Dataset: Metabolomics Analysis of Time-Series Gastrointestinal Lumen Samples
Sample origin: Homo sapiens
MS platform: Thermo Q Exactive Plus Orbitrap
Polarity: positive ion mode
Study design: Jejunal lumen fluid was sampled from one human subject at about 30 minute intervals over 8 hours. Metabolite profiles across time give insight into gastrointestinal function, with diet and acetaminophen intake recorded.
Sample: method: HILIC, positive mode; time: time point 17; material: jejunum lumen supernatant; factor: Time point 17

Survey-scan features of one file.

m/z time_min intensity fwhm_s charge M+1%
151.097 6.22 3.0e5 7 - -
611.345 6.22 2.4e5 3 1 38
482.312 6.22 2.2e5 3 - -
265.178 6.23 8.4e5 17 1 20
259.148 6.23 4.5e5 38 1 24
60.064 6.23 4.2e5 7 - -
86.097 6.23 3.1e5 2 - -
114.092 6.23 3.1e5 6 - -
115.123 6.23 2.9e5 36 - -
90.092 6.23 2.1e5 5 - -
265.155 6.23 2.4e6 3 1 13
83.061 6.23 2.0e6 3 - -
435.261 6.23 6.1e5 2 1 19
139.123 6.23 5.8e5 18 - -
72.081 6.23 2.5e5 17 - -
122.097 6.24 2.4e6 3 - -
488.300 6.24 1.9e6 3 1 27
118.086 6.24 9.3e5 4 - -
445.303 6.24 8.1e5 2 - -
530.298 6.24 6.9e5 9 1 28
780.431 6.24 3.1e5 2 - -
710.497 6.25 1.7e6 2 1 47
730.466 6.25 7.4e5 1 1 41
504.273 6.25 6.3e5 2 1 30
513.381 6.25 5.6e5 2 - -
330.239 6.26 2.2e5 2 - -
77.039 6.27 1.7e6 8 - -
143.086 6.27 1.3e6 2 - -
95.049 6.27 6.1e5 10 - -
467.139 6.27 5.4e5 4 - -
79.054 6.27 4.6e5 3 - -
105.070 6.27 2.2e6 3 - -
120.834 6.27 2.1e6 4 - -
116.828 6.27 2.0e6 4 - -
112.074 6.27 1.9e6 4 - -
171.117 6.27 8.6e5 2 - -
121.084 6.27 5.9e5 3 - -
107.086 6.27 5.3e5 2 - -
112.325 6.27 5.2e5 4 - -
133.101 6.27 4.8e5 2 - -
116.062 6.27 4.7e5 3 - -
156.094 6.27 4.6e5 3 - -
103.054 6.27 4.5e5 3 - -
95.086 6.27 4.5e5 3 - -
103.069 6.27 4.0e5 3 - -
181.102 6.27 4.0e5 3 - -
167.086 6.27 3.5e5 3 - -
107.823 6.27 3.2e5 3 - -
319.243 6.27 3.1e5 2 - -
117.079 6.27 2.8e5 4 - -
128.062 6.28 2.6e6 3 - -
337.253 6.28 2.6e6 3 1 27
91.054 6.28 2.5e6 3 - -
141.070 6.28 2.1e6 3 - -
129.070 6.28 1.4e6 3 - -
115.054 6.28 1.4e6 3 - -
107.572 6.28 1.3e6 4 - -
120.836 6.28 1.3e6 3 - -
142.078 6.28 1.2e6 3 - -
116.830 6.28 1.2e6 3 - -
112.077 6.28 1.1e6 3 - -
183.117 6.28 1.1e6 3 - -
169.102 6.28 1.0e6 3 - -
179.086 6.28 9.7e5 3 - -
131.086 6.28 8.7e5 4 - -
107.574 6.28 8.6e5 3 - -
159.117 6.28 8.0e5 2 - -
227.144 6.28 6.8e5 2 - -
199.149 6.28 6.0e5 3 - -
93.070 6.28 5.8e5 2 - -
112.328 6.28 2.5e5 4 - -
130.078 6.28 2.3e5 2 - -
117.081 6.28 2.2e5 4 - -
536.327 6.29 1.9e6 2 - -
133.329 6.29 1.8e6 2 - -
119.086 6.29 1.5e6 3 - -
157.102 6.29 1.5e6 3 - -
209.133 6.29 1.3e6 3 - -
155.086 6.29 1.2e6 3 - -
133.332 6.29 1.1e6 2 - -
145.102 6.29 9.4e5 3 - -
153.070 6.29 7.3e5 3 - -
117.070 6.29 6.8e5 3 - -
304.176 6.29 5.8e5 5 - -
165.070 6.29 5.7e5 3 - -
185.133 6.29 5.1e5 2 - -
121.087 6.29 3.8e5 4 - -
103.071 6.29 2.9e5 3 - -
81.070 6.29 2.7e5 3 - -
107.825 6.29 2.7e5 2 - -
747.384 6.30 5.4e5 2 - -
214.150 6.30 5.2e5 11 - -
133.580 6.30 3.8e5 2 - -
124.570 6.30 2.4e5 2 - -
574.354 6.30 3.6e5 2 - -
561.358 6.31 8.7e5 4 1 38
214.032 6.31 5.9e5 5 - -
229.119 6.31 4.5e5 4 - -
88.076 6.32 2.4e6 3 - -
83.061 6.33 1.4e6 3 - -
150.078 6.33 2.1e5 2 - -
60.064 6.33 3.5e5 16 - -
330.240 6.33 2.2e5 6 - -
88.076 6.34 2.5e6 3 - -
279.171 6.35 1.5e6 3 1 12
504.273 6.35 6.9e5 4 1 25
531.312 6.35 5.4e5 3 1 33
375.225 6.35 4.7e5 2 - -
123.100 6.35 2.3e5 17 - -
488.300 6.36 1.7e6 9 1 30
118.087 6.36 1.3e6 6 - -
744.481 6.36 8.9e5 3 1 45
605.400 6.36 5.2e5 2 1 34
483.254 6.36 3.9e5 2 - -
96.076 6.36 3.2e5 2 - -
342.240 6.36 3.1e5 8 - -
228.197 6.36 2.5e5 32 - -
141.087 6.37 1.7e6 3 1 9
265.178 6.37 8.2e5 15 - -
139.084 6.37 7.9e5 3 - -
97.084 6.37 3.6e5 3 - -
137.072 6.37 3.3e5 3 - -
433.246 6.37 2.6e5 6 - -
122.097 6.37 2.0e6 5 - -
214.102 6.37 9.2e5 23 - -
783.493 6.37 8.7e5 3 1 46
102.128 6.37 8.4e5 7 - -
497.360 6.37 3.1e5 11 - -
61.040 6.38 2.8e5 28 - -
449.337 6.39 8.0e5 2 1 25
450.323 6.39 6.2e5 5 1 34
101.079 6.39 4.8e5 31 - -
428.281 6.39 2.2e5 4 - -
790.416 6.40 1.9e6 9 1 58
481.328 6.40 1.0e6 3 1 25
530.279 6.40 7.0e5 3 1 37
427.293 6.40 4.3e5 3 1 14
454.294 6.40 2.9e5 3 - -
410.270 6.40 2.6e5 2 - -
170.097 6.40 2.5e5 58 - -
509.360 6.40 1.1e6 3 - -
446.291 6.40 5.4e5 2 - -
412.211 6.40 2.5e5 3 - -
83.061 6.42 1.5e6 2 - -
214.147 6.42 6.1e5 6 - -
356.184 6.42 5.5e5 2 1 16
170.093 6.42 2.4e5 4 - -
137.046 6.43 2.3e5 3 - -
122.097 6.44 1.8e6 8 - -
759.289 6.44 1.0e6 3 1 45
113.108 6.44 7.6e5 8 - -
519.311 6.44 3.2e5 2 1 44
144.983 6.44 1.2e6 31 - -
88.112 6.44 6.4e5 11 - -
102.092 6.44 3.0e5 4 - -
781.271 6.44 2.5e5 2 - -
382.201 6.44 2.2e5 12 - -
118.087 6.45 1.4e6 3 - -
263.143 6.46 6.8e5 3 1 13
597.289 6.47 1.3e6 2 1 37
627.352 6.47 8.3e5 16 - -
60.045 6.47 6.0e5 2 - -
464.284 6.47 4.9e5 2 1 35
360.196 6.47 4.1e5 14 1 21
495.380 6.47 4.0e5 6 1 31
431.385 6.47 3.6e5 29 - -
482.295 6.47 2.9e5 2 - -
146.981 6.48 5.5e5 31 - -
303.171 6.48 2.7e5 3 - -
113.108 6.48 8.7e5 2 - -
623.324 6.48 5.3e5 2 1 30
377.730 6.48 5.0e5 3 2 54
765.336 6.48 2.3e5 8 1 45
214.109 6.48 2.2e5 22 - -
83.061 6.49 1.6e6 13 - -
464.302 6.49 2.6e5 3 - -
776.434 6.50 3.8e5 3 1 43
151.097 6.51 2.8e5 46 - -
135.102 6.52 5.1e5 28 - -
763.320 6.52 2.5e5 3 1 39
180.160 6.52 2.3e5 58 - -
60.045 6.53 6.3e5 12 - -
769.368 6.53 3.8e5 4 1 49
335.068 6.53 2.9e5 3 - -
357.124 6.53 2.3e5 3 - -
358.144 6.53 1.5e6 3 1 16
313.086 6.53 1.2e6 3 1 17
139.123 6.53 9.7e5 14 - -
502.325 6.54 7.9e5 2 1 27
464.193 6.54 3.6e5 3 1 24
628.355 6.54 3.3e5 15 1 22
548.297 6.55 5.6e5 2 1 32
212.093 6.55 2.1e5 3 - -
336.138 6.56 5.1e5 3 1 34
657.399 6.56 3.1e5 4 1 42
765.336 6.56 2.6e5 4 1 43
524.260 6.56 2.2e5 18 - -
141.001 6.57 2.4e6 9 - -
77.039 6.57 1.6e6 8 - -
524.300 6.57 1.3e6 2 1 30
